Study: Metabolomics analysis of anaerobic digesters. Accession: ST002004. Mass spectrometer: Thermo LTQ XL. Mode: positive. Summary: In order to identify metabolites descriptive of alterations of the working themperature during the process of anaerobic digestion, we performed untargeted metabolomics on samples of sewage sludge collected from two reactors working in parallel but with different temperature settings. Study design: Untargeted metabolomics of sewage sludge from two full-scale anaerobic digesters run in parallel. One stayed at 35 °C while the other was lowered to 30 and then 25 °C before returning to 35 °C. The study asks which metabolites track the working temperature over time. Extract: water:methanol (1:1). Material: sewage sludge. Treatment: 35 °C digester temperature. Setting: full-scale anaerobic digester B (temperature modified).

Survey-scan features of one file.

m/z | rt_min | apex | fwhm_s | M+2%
247.209 | 21.64 | 8.2e3 | 8 | -
164.116 | 21.66 | 3.7e4 | 15 | -
117.113 | 21.66 | 3.0e4 | 22 | -
165.109 | 21.69 | 3.3e5 | 9 | -
166.106 | 21.69 | 2.0e5 | 140 | -
480.280 | 21.69 | 8.7e3 | 9 | -
64.015 | 21.70 | 2.8e5 | 10 | -
449.216 | 21.70 | 8.3e3 | 17 | -
241.049 | 21.70 | 8.2e3 | 15 | -
164.117 | 21.72 | 2.2e4 | 7 | -
146.980 | 21.72 | 1.1e4 | 14 | -
146.099 | 21.72 | 8.4e3 | 10 | -
165.109 | 21.73 | 3.0e5 | 8 | -
146.094 | 21.73 | 1.3e4 | 9 | -
358.367 | 21.73 | 1.2e4 | 65 | -
77.071 | 21.75 | 1.0e4 | 13 | -
104.992 | 21.75 | 8.9e3 | 15 | -
286.122 | 21.76 | 1.4e4 | 18 | -
182.031 | 21.78 | 1.3e4 | 7 | -
151.096 | 21.78 | 1.0e4 | 18 | -
64.015 | 21.79 | 2.8e5 | 7 | -
59.062 | 21.79 | 1.4e4 | 8 | -
81.987 | 21.81 | 2.1e4 | 8 | -
164.123 | 21.81 | 1.1e4 | 20 | -
60.044 | 21.82 | 3.5e5 | 5 | -
139.992 | 21.84 | 8.3e3 | 9 | -
267.171 | 21.85 | 1.1e4 | 7 | -
268.097 | 21.87 | 1.7e4 | 14 | -
326.066 | 21.87 | 1.0e4 | 26 | -
112.895 | 21.88 | 2.1e4 | 39 | -
144.982 | 21.88 | 9.7e3 | 10 | -
165.109 | 21.90 | 3.1e5 | 5 | -
164.107 | 21.90 | 7.5e4 | 14 | -
286.120 | 21.90 | 1.8e4 | 14 | -
325.072 | 21.90 | 1.4e4 | 5 | -
164.123 | 21.90 | 1.0e4 | 8 | -
170.128 | 21.91 | 2.4e4 | 117 | -
155.154 | 21.91 | 9.5e3 | 29 | -
123.091 | 21.93 | 3.7e5 | 4 | -
138.938 | 21.94 | 8.3e3 | 14 | -
164.049 | 21.96 | 1.6e4 | 84 | -
207.159 | 21.96 | 8.3e3 | 22 | -
123.091 | 21.98 | 3.9e5 | 5 | -
131.162 | 22.01 | 8.6e3 | 13 | -
81.987 | 22.04 | 2.1e4 | 22 | -
64.015 | 22.05 | 2.8e5 | 9 | -
286.108 | 22.05 | 2.0e4 | 6 | -
165.109 | 22.07 | 3.3e5 | 9 | -
212.086 | 22.07 | 1.1e4 | 32 | -
482.404 | 22.13 | 8.4e3 | 7 | -
204.141 | 22.14 | 1.4e4 | 14 | -
286.105 | 22.14 | 1.4e4 | 12 | -
411.321 | 22.14 | 1.2e4 | 16 | -
286.123 | 22.14 | 1.1e4 | 23 | -
372.347 | 22.14 | 8.9e3 | 17 | -
455.347 | 22.16 | 1.5e4 | 83 | -
60.044 | 22.19 | 4.1e5 | 5 | -
287.116 | 22.19 | 1.0e5 | 30 | -
165.107 | 22.19 | 2.1e4 | 7 | -
224.128 | 22.19 | 1.0e4 | 60 | -
164.122 | 22.19 | 9.6e3 | 14 | -
64.015 | 22.20 | 2.9e5 | 5 | -
146.094 | 22.20 | 1.5e4 | 5 | -
172.152 | 22.20 | 9.1e3 | 6 | -
263.178 | 22.20 | 8.5e3 | 23 | -
200.023 | 22.22 | 2.9e5 | 30 | -
120.966 | 22.23 | 1.8e4 | 11 | -
194.117 | 22.23 | 8.9e3 | 26 | -
164.079 | 22.25 | 1.9e4 | 29 | -
164.140 | 22.25 | 1.9e4 | 16 | -
288.116 | 22.25 | 8.4e3 | 18 | -
281.189 | 22.26 | 9.0e3 | 23 | -
164.116 | 22.28 | 3.0e4 | 21 | -
268.097 | 22.29 | 1.8e4 | 15 | -
166.106 | 22.31 | 1.8e5 | 18 | -
164.124 | 22.31 | 1.1e4 | 32 | -
288.118 | 22.31 | 1.0e4 | 10 | -
164.094 | 22.31 | 8.5e3 | 9 | -
165.109 | 22.32 | 3.4e5 | 7 | -
64.015 | 22.32 | 2.4e5 | 5 | -
164.106 | 22.32 | 5.3e4 | 5 | -
438.379 | 22.32 | 8.2e3 | 20 | -
81.987 | 22.37 | 2.5e4 | 12 | -
146.093 | 22.37 | 1.6e4 | 7 | -
193.142 | 22.38 | 8.4e3 | 10 | -
330.336 | 22.40 | 1.1e4 | 20 | -
382.028 | 22.40 | 9.9e3 | 60 | -
60.044 | 22.41 | 4.0e5 | 7 | -
64.015 | 22.41 | 2.5e5 | 4 | -
325.073 | 22.41 | 1.5e4 | 33 | -
286.107 | 22.41 | 1.3e4 | 36 | -
480.279 | 22.41 | 8.2e3 | 12 | -
120.966 | 22.44 | 1.5e4 | 6 | -
114.892 | 22.44 | 1.0e4 | 19 | -
146.093 | 22.46 | 2.3e4 | 16 | -
164.171 | 22.46 | 1.8e4 | 156 | -
88.075 | 22.47 | 7.4e4 | 19 | -
194.117 | 22.47 | 9.8e3 | 23 | -
83.060 | 22.47 | 8.3e3 | 20 | -
123.091 | 22.49 | 3.8e5 | 5 | -
406.202 | 22.49 | 1.0e4 | 31 | -
328.321 | 22.50 | 8.4e3 | 25 | -
114.091 | 22.53 | 1.6e4 | 5 | -
326.065 | 22.55 | 1.1e4 | 19 | -
286.119 | 22.56 | 3.2e4 | 7 | -
325.072 | 22.56 | 1.4e4 | 13 | -
286.122 | 22.56 | 1.1e4 | 9 | -
77.071 | 22.58 | 1.1e4 | 16 | -
146.099 | 22.58 | 9.0e3 | 21 | -
326.066 | 22.59 | 1.0e4 | 56 | -
263.178 | 22.59 | 8.9e3 | 83 | -
81.988 | 22.61 | 2.6e4 | 12 | -
150.094 | 22.62 | 1.2e4 | 41 | -
165.109 | 22.64 | 3.2e5 | 8 | -
287.116 | 22.64 | 1.1e5 | 6 | -
164.049 | 22.64 | 1.7e4 | 98 | -
124.095 | 22.64 | 1.6e4 | 11 | -
64.015 | 22.65 | 2.4e5 | 12 | -
96.921 | 22.65 | 1.2e4 | 45 | -
289.113 | 22.65 | 8.4e3 | 49 | -
60.057 | 22.67 | 9.4e3 | 5 | -
176.139 | 22.68 | 4.8e4 | 86 | -
88.075 | 22.71 | 6.5e4 | 11 | -
268.097 | 22.73 | 1.9e4 | 5 | -
391.284 | 22.73 | 9.7e3 | 39 | -
120.966 | 22.74 | 1.7e4 | 14 | -
325.072 | 22.74 | 1.4e4 | 13 | -
182.031 | 22.74 | 9.0e3 | 46 | -
165.109 | 22.76 | 2.9e5 | 7 | -
503.376 | 22.76 | 1.3e4 | 29 | -
204.141 | 22.76 | 1.0e4 | 44 | -
105.042 | 22.76 | 9.2e3 | 7 | -
287.116 | 22.77 | 1.1e5 | 30 | -
268.103 | 22.79 | 1.2e4 | 48 | -
164.095 | 22.80 | 1.2e4 | 5 | -
449.216 | 22.82 | 1.3e4 | 44 | -
166.106 | 22.83 | 1.6e5 | 34 | -
81.987 | 22.83 | 2.0e4 | 14 | -
158.996 | 22.86 | 1.0e4 | 8 | -
146.099 | 22.86 | 8.7e3 | 22 | -
64.015 | 22.88 | 2.7e5 | 14 | -
178.125 | 22.88 | 2.4e4 | 51 | -
164.140 | 22.88 | 1.4e4 | 13 | -
82.052 | 22.88 | 8.5e3 | 13 | -
60.044 | 22.89 | 3.9e5 | 5 | -
166.113 | 22.89 | 1.8e4 | 6 | -
325.072 | 22.89 | 1.7e4 | 25 | -
167.110 | 22.89 | 1.2e4 | 8 | -
56.049 | 22.89 | 1.0e4 | 19 | -
117.113 | 22.94 | 5.8e4 | 43 | -
194.117 | 22.94 | 9.0e3 | 24 | -
82.970 | 22.94 | 8.8e3 | 93 | -
268.097 | 22.95 | 1.9e4 | 7 | -
372.347 | 22.95 | 1.0e4 | 9 | -
112.895 | 22.97 | 2.6e4 | 21 | -
79.029 | 22.97 | 8.4e3 | 21 | -
164.140 | 23.00 | 1.4e4 | 13 | -
164.119 | 23.01 | 1.9e4 | 15 | -
164.079 | 23.01 | 1.5e4 | 28 | -
222.163 | 23.01 | 1.3e4 | 9 | -
590.424 | 23.01 | 1.0e4 | 18 | -
114.893 | 23.01 | 8.6e3 | 16 | -
60.044 | 23.04 | 3.7e5 | 8 | -
326.067 | 23.04 | 1.3e4 | 75 | -
146.093 | 23.06 | 1.5e4 | 38 | -
268.102 | 23.06 | 8.3e3 | 9 | -
479.278 | 23.08 | 9.0e3 | 7 | -
61.047 | 23.09 | 9.7e3 | 30 | -
104.107 | 23.09 | 9.1e3 | 26 | -
59.062 | 23.09 | 8.2e3 | 10 | -
146.099 | 23.12 | 1.1e4 | 26 | -
289.112 | 23.12 | 1.1e4 | 29 | -
212.087 | 23.14 | 9.9e3 | 11 | -
81.987 | 23.15 | 2.2e4 | 19 | -
523.302 | 23.15 | 1.6e4 | 6 | -
60.044 | 23.21 | 3.8e5 | 12 | -
166.113 | 23.23 | 1.5e4 | 33 | -
325.072 | 23.23 | 1.4e4 | 6 | -
104.992 | 23.24 | 1.0e4 | 7 | -
120.966 | 23.27 | 1.5e4 | 44 | -
302.305 | 23.27 | 1.2e4 | 15 | -
207.159 | 23.27 | 1.1e4 | 17 | -
165.117 | 23.27 | 8.4e3 | 8 | -
140.001 | 23.29 | 5.8e4 | 13 | -
286.107 | 23.29 | 1.8e4 | 18 | -
286.120 | 23.29 | 1.4e4 | 14 | -
286.122 | 23.29 | 1.2e4 | 12 | -
158.997 | 23.29 | 8.2e3 | 6 | -
287.116 | 23.30 | 8.4e4 | 25 | -
124.094 | 23.30 | 1.2e4 | 24 | -
151.096 | 23.35 | 8.9e3 | 26 | -
60.044 | 23.36 | 4.0e5 | 12 | -
567.327 | 23.38 | 1.0e4 | 27 | -
124.095 | 23.44 | 1.1e4 | 5 | -
146.094 | 23.45 | 1.7e4 | 24 | -
288.116 | 23.47 | 9.8e3 | 14 | -
192.141 | 23.48 | 3.4e4 | 32 | -
81.987 | 23.48 | 1.7e4 | 13 | -
60.044 | 23.50 | 3.5e5 | 5 | -
123.091 | 23.50 | 2.8e5 | 16 | -
